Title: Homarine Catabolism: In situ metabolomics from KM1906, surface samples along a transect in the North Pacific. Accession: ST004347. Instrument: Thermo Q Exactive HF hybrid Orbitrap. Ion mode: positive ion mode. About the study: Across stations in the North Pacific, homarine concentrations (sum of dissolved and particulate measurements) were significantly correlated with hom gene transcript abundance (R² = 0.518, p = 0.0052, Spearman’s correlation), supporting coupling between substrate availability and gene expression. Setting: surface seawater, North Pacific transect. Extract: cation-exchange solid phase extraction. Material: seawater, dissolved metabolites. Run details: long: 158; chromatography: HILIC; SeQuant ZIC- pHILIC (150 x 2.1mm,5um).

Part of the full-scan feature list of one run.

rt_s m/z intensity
966 60.058 1.5e4
969 572.916 1.6e4
970 77.039 4.0e4
970 139.075 1.4e4
971 521.876 1.6e4
976 164.930 1.6e4
976 174.112 1.5e4
979 579.867 1.9e4
979 227.256 1.4e4
980 591.923 1.7e4
983 416.374 1.7e4
984 120.056 3.2e4
984 133.097 2.2e4
984 202.180 1.9e4
984 494.938 1.7e4
984 227.201 1.4e4
985 96.056 4.0e4
985 85.051 2.8e4
985 159.022 2.0e4
985 137.057 2.0e4
985 123.117 1.7e4
985 213.077 1.6e4
985 107.061 1.5e4
987 97.051 2.2e4
987 626.846 2.1e4
987 595.882 1.5e4
987 214.906 1.5e4
988 397.915 4.8e4
988 170.154 2.0e4
988 209.154 1.8e4
988 144.081 1.8e4
988 111.039 1.5e4
989 99.067 1.7e4
989 172.133 1.6e4
989 104.107 1.5e4
989 109.076 1.5e4
990 390.964 4.5e4
990 379.902 1.9e4
990 334.090 1.5e4
990 156.102 1.4e4
